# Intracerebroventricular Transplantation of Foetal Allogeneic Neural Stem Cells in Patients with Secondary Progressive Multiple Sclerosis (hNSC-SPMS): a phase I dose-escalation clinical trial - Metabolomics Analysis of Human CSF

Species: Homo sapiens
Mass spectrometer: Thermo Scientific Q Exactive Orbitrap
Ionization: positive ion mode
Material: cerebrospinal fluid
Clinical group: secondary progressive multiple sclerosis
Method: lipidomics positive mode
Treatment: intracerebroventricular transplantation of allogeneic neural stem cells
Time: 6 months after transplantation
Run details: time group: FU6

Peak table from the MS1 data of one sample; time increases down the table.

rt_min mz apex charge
2.85 469.329 2.8e4 -
2.90 686.184 5.9e4 -
2.90 685.185 4.7e4 -
2.90 425.363 2.6e4 -
2.90 305.110 2.0e4 -
2.92 461.362 2.0e4 -
2.92 655.194 2.0e4 -
2.92 227.106 2.0e4 -
2.92 519.344 1.8e4 -
2.92 200.023 1.7e4 -
2.94 721.507 2.2e5 1
2.94 663.454 2.0e5 1
2.94 750.559 6.9e4 -
2.94 142.035 6.7e4 -
2.94 261.131 2.2e4 -
2.94 459.286 1.6e4 -
2.94 424.364 1.5e4 -
2.94 531.272 1.5e4 -
2.96 284.047 3.0e4 -
2.96 782.569 2.4e4 -
2.96 203.077 2.2e4 -
2.96 222.005 1.7e4 -
2.96 614.484 1.5e4 -
2.98 264.172 8.3e4 1
2.98 322.990 3.3e4 -
2.98 852.230 3.0e4 1
2.98 162.067 2.5e4 -
2.98 893.257 2.4e4 -
2.98 260.081 2.0e4 -
3.01 205.111 1.7e5 -
3.01 263.134 5.3e4 -
3.01 394.346 3.6e4 -
3.01 325.023 3.4e4 -
3.01 206.028 1.8e4 -
3.03 303.078 1.0e5 1
3.03 241.086 9.3e4 -
3.03 179.077 6.8e4 -
3.03 241.036 4.7e4 -
3.03 303.114 3.8e4 -
3.03 319.092 2.1e4 -
3.03 186.086 1.9e4 -
3.03 228.083 1.7e4 -
3.03 237.065 1.7e4 -
3.05 345.125 2.4e5 -
3.05 260.117 2.1e5 -
3.05 161.066 1.8e5 -
3.05 367.070 5.1e4 1
3.05 200.997 2.9e4 -
3.05 140.986 2.6e4 -
3.05 167.049 2.4e4 -
3.05 300.024 2.3e4 -
3.05 183.012 2.0e4 -
3.07 760.585 7.5e4 1
3.07 342.071 5.5e4 -
3.07 195.054 3.8e4 -
3.07 180.979 2.7e4 -
3.07 321.080 2.5e4 -
3.07 341.001 2.0e4 -
3.07 240.987 1.9e4 -
3.07 175.985 1.7e4 -
3.07 183.048 1.6e4 -
3.07 274.975 1.5e4 -
3.07 187.083 1.3e4 -
3.09 326.094 8.6e4 1
3.09 158.013 8.2e4 -
3.09 347.122 6.2e4 1
3.09 237.101 6.2e4 -
3.09 201.063 4.3e4 -
3.09 261.155 3.6e4 -
3.09 244.103 3.2e4 -
3.09 258.998 3.2e4 -
3.09 383.048 3.2e4 -
3.09 163.064 2.9e4 -
3.09 305.075 2.8e4 -
3.09 362.104 2.6e4 -
3.09 285.067 2.6e4 -
3.09 198.989 2.5e4 -
3.09 277.008 2.5e4 -
3.09 246.144 1.5e4 -
3.11 301.045 5.7e4 -
3.11 221.087 4.8e4 -
3.11 158.973 2.3e4 -
3.11 202.056 1.5e4 -
3.11 284.083 1.3e4 -
3.14 346.126 7.5e4 -
3.14 263.145 6.9e4 -
3.14 158.049 4.1e4 -
3.14 247.114 3.7e4 -
3.14 199.039 2.8e4 -
3.14 139.988 2.7e4 -
3.14 522.598 2.4e4 -
3.14 224.098 2.0e4 -
3.14 369.068 1.5e4 -
3.16 361.102 1.1e5 -
3.16 319.055 8.4e4 -
3.16 218.107 6.5e4 -
3.16 184.057 3.8e4 -
3.16 261.120 2.6e4 -
3.16 219.054 2.3e4 -
3.16 279.112 2.0e4 -
3.16 614.572 1.7e4 -
3.18 265.168 7.8e4 -
3.18 515.008 4.5e4 -
3.18 260.154 3.2e4 -
3.18 216.091 2.9e4 -
3.18 205.067 2.5e4 -
3.18 568.567 2.2e4 -
3.18 202.129 1.9e4 -
3.18 317.022 1.8e4 -
3.18 242.124 1.5e4 -
3.20 721.507 2.2e5 1
3.20 750.559 9.6e4 1
3.20 183.062 5.6e4 -
3.20 680.481 5.4e4 -
3.20 177.080 4.7e4 -
3.20 764.574 4.1e4 -
3.20 199.076 2.5e4 -
3.20 282.014 2.3e4 -
3.20 266.145 1.9e4 -
3.20 244.115 1.9e4 -
3.20 277.169 1.6e4 -
3.20 261.031 1.5e4 -
3.20 559.494 1.4e4 -
3.20 169.134 1.3e4 -
3.22 512.504 5.8e4 -
3.22 345.100 5.4e4 -
3.22 205.117 2.4e4 -
3.22 160.017 2.2e4 -
3.22 348.099 1.9e4 -
3.22 206.114 1.5e4 -
3.24 177.044 1.8e5 -
3.24 203.088 1.4e5 -
3.24 550.629 1.1e5 1
3.24 199.001 6.9e4 -
3.24 201.097 4.3e4 -
3.24 269.069 2.2e4 -
3.24 187.057 1.9e4 -
3.24 217.075 1.7e4 -
3.24 377.080 1.7e4 -
3.24 147.066 1.6e4 -
3.24 361.078 1.6e4 -
3.24 157.097 1.6e4 -
3.24 221.134 1.5e4 -
3.24 220.028 1.4e4 -
3.27 204.090 5.4e4 -
3.27 241.123 2.4e4 -
3.27 208.133 1.7e4 -
3.27 156.102 1.5e4 -
3.29 551.503 3.5e4 -
3.29 353.267 1.9e4 -
3.29 171.113 1.8e4 -
3.29 337.058 1.6e4 -
3.29 266.172 1.4e4 -
3.31 279.148 1.1e5 -
3.31 540.536 8.3e4 1
3.31 235.122 4.4e4 -
3.31 219.066 4.0e4 -
3.31 282.279 3.3e4 -
3.31 161.041 2.8e4 -
3.31 303.053 2.5e4 -
3.31 217.111 1.9e4 -
3.31 179.048 1.9e4 -
3.31 346.101 1.9e4 -
3.31 265.143 1.9e4 -
3.31 602.489 1.6e4 -
3.31 180.045 1.4e4 -
3.33 175.064 6.3e4 -
3.33 363.157 4.4e4 -
3.33 475.164 3.5e4 -
3.33 399.347 3.3e4 -
3.33 263.152 1.6e4 -
3.35 579.535 9.8e4 1
3.35 218.070 9.1e4 -
3.35 614.572 6.6e4 -
3.35 203.063 2.5e4 -
3.35 597.011 2.1e4 -
3.35 744.263 1.9e4 -
3.35 185.129 1.8e4 -
3.38 205.086 3.6e4 -
3.38 203.034 2.2e4 -
3.38 244.061 1.9e4 -
3.38 222.093 1.9e4 -
3.38 381.298 1.8e4 -
3.38 279.232 1.8e4 -
3.40 219.030 8.9e4 -
3.40 656.583 4.9e4 -
3.40 568.567 4.7e4 -
3.40 160.046 4.3e4 -
3.40 237.138 4.2e4 -
3.40 601.487 3.6e4 -
3.40 424.218 2.5e4 -
3.40 457.154 2.0e4 -
3.40 201.108 1.8e4 -
3.40 221.045 1.6e4 -
3.40 238.061 1.3e4 -
3.42 607.566 6.7e4 -
3.42 433.005 4.8e4 -
3.42 341.305 4.2e4 -
3.42 738.592 3.2e4 1
3.42 279.184 1.9e4 -
3.44 642.604 5.7e4 -
3.44 764.574 2.2e4 -
3.44 680.481 2.0e4 -
3.44 153.102 1.7e4 -
3.44 266.120 1.5e4 -
3.46 647.459 7.7e4 1
3.46 1056.296 6.0e4 1
3.46 1055.298 5.0e4 -
3.46 684.613 4.5e4 -
3.46 1054.297 4.0e4 -
3.48 1128.316 6.5e4 1
3.48 457.137 1.9e4 -
3.48 665.569 1.9e4 -
3.53 660.614 1.1e5 1
3.53 1203.336 5.8e4 1
3.53 1202.335 4.3e4 -
3.53 236.073 2.4e4 -
3.55 423.214 9.8e4 -
3.55 727.682 8.5e4 1
3.55 1277.356 4.1e4 1
3.55 685.636 3.2e4 1
3.55 239.076 3.0e4 -
3.55 1276.354 2.8e4 -
3.55 263.092 2.4e4 -
3.55 700.653 2.1e4 -
3.55 394.346 1.8e4 -
3.57 1352.372 2.8e4 -
3.57 657.605 2.5e4 -
3.57 441.190 2.0e4 -
3.57 493.101 1.8e4 -
3.57 197.029 1.6e4 -
3.59 674.630 3.8e4 1
3.59 699.651 2.8e4 -
3.59 809.667 1.8e4 -
3.61 489.225 1.0e5 1
3.61 768.707 5.8e4 1
3.61 464.953 4.7e4 -
3.61 612.985 3.2e4 -
3.61 794.723 2.8e4 -
3.61 260.928 1.6e4 -
3.61 472.218 1.6e4 -
3.64 284.973 1.4e5 -
3.64 300.946 6.4e4 -
3.64 530.982 5.7e4 -
3.64 782.723 5.4e4 1
3.64 202.969 4.8e4 -
3.64 804.711 4.5e4 1
3.64 964.739 3.3e4 -
3.64 218.943 3.2e4 -
3.64 453.225 2.5e4 -
3.64 492.405 2.5e4 -
3.64 366.976 2.5e4 -
3.64 136.940 2.3e4 -
3.64 198.185 1.7e4 -
3.66 441.225 1.7e5 1
3.66 381.167 1.7e5 1
3.66 769.674 1.4e5 1
3.66 796.739 8.0e4 1
3.66 822.754 3.2e4 -
3.66 848.770 2.5e4 -
3.66 382.950 1.8e4 -
3.66 323.164 1.4e4 -
3.66 146.118 1.3e4 -
3.68 810.755 6.4e4 1
3.68 471.215 4.1e4 -
3.68 559.494 2.6e4 -
3.68 423.178 1.5e4 -
3.68 359.186 1.4e4 -
3.70 824.770 9.6e4 1
3.70 902.817 4.7e4 1
3.70 876.801 4.0e4 -
3.70 838.786 3.5e4 -
3.70 850.785 3.5e4 1
3.70 480.927 2.1e4 -
3.70 512.416 1.6e4 -
3.70 421.250 1.4e4 -
3.72 968.770 5.3e4 1
3.72 852.801 4.4e4 -
3.72 643.346 2.9e4 -
3.72 531.272 2.6e4 -
3.72 311.314 1.7e4 -
3.72 322.319 1.3e4 -
3.74 135.081 1.1e5 -
3.74 483.272 7.3e4 -
3.74 258.270 1.8e4 -
3.77 341.175 7.8e4 -
3.77 972.899 6.2e4 1
3.77 880.832 2.9e4 -
3.77 467.243 2.8e4 -
3.77 168.037 1.4e4 -
3.77 776.991 1.3e4 -
3.77 501.087 1.2e4 -
3.77 237.221 1.1e4 -
3.79 467.263 1.1e5 -
3.79 660.353 5.0e4 1
3.79 1116.997 2.4e4 1
3.79 367.377 1.6e4 -
3.81 937.861 1.1e5 1
3.81 184.189 5.7e4 -
3.81 321.315 5.4e4 -
3.81 225.196 4.7e4 -
3.81 526.282 2.7e4 -
3.81 1285.184 1.4e4 -
3.81 614.484 1.2e4 -
3.83 251.164 2.5e5 -
3.83 436.234 1.2e5 -
3.83 141.139 8.0e4 -
3.83 448.270 7.2e4 -
3.83 173.096 4.5e4 -
3.83 394.180 3.8e4 -
3.83 490.317 2.6e4 -
3.83 794.447 1.7e4 -
3.83 340.358 1.6e4 -
3.83 430.244 1.1e4 -
3.83 223.096 9.9e3 -
3.85 526.317 1.8e5 1
3.85 431.243 9.8e4 -
3.85 574.317 6.1e4 -
3.85 226.180 3.9e4 -
3.85 227.083 2.1e4 -
3.85 768.411 1.6e4 -
3.85 136.084 1.3e4 -
3.85 470.254 1.3e4 -
3.85 527.187 1.2e4 -
3.87 299.164 6.1e4 1
3.87 462.294 3.8e4 -
3.87 1082.962 1.5e4 -
3.87 509.291 1.2e4 -
3.90 420.247 9.1e4 -
3.90 1286.187 1.5e4 -
3.90 329.175 1.3e4 -
3.90 154.123 1.0e4 -
3.92 538.317 2.6e4 -
3.92 575.320 2.5e4 -
3.94 412.189 4.3e4 -
3.96 142.123 1.7e4 -
3.96 144.138 1.4e4 -
3.96 318.301 9.9e3 -
3.98 343.296 1.3e4 -
4.00 205.004 4.7e4 -
4.00 486.276 4.2e4 -
4.00 316.321 2.6e4 -
4.00 721.414 1.8e4 -
4.00 248.051 1.4e4 -
4.00 239.225 9.0e3 -
4.03 642.343 5.9e4 -
4.03 450.249 2.5e4 -
4.03 449.274 2.2e4 -
4.03 401.232 2.1e4 -
4.03 220.170 1.4e4 -
4.03 344.353 1.3e4 -
4.03 197.129 1.2e4 -
4.05 161.096 2.7e4 -
4.05 383.222 2.3e4 -
4.05 734.390 2.1e4 -
4.05 468.265 2.0e4 -
4.05 419.207 1.9e4 -
4.05 752.401 1.2e4 -
4.05 181.170 1.1e4 -
4.07 378.200 8.0e4 -
4.07 600.468 8.8e3 -
4.09 131.163 1.2e4 -
4.11 438.276 3.3e4 -
4.11 444.150 1.0e4 -
4.14 414.186 1.4e4 -
4.14 372.319 1.2e4 -
4.16 360.208 4.6e4 -
4.18 286.302 1.4e4 -
4.18 373.081 1.3e4 -
4.18 439.189 1.1e4 -
4.18 728.683 1.1e4 -
4.18 163.075 1.0e4 -
4.20 222.101 1.2e4 -
4.20 258.279 1.0e4 -
4.24 419.227 3.5e4 -
4.24 189.091 1.2e4 -
4.27 419.262 1.3e5 -
4.27 501.233 2.8e4 -
4.27 504.208 2.5e4 -
4.27 497.154 1.4e4 -
4.27 344.104 1.3e4 -
4.27 305.075 1.2e4 -
4.29 477.189 6.0e4 -
4.29 378.218 5.7e4 -
4.29 432.247 2.2e4 -
4.29 570.458 1.8e4 -
4.31 437.273 2.0e5 -
4.31 170.173 2.4e4 -
4.31 201.072 2.1e4 -
4.31 202.068 1.7e4 -
4.31 240.103 1.6e4 -
4.31 196.059 1.3e4 -
4.33 435.142 1.4e5 1
4.33 243.119 3.0e4 -
4.33 480.323 2.8e4 -
4.33 470.135 2.7e4 -
4.33 468.390 1.9e4 -
4.33 212.037 1.8e4 -
4.33 284.186 1.6e4 -
4.33 346.101 1.6e4 -
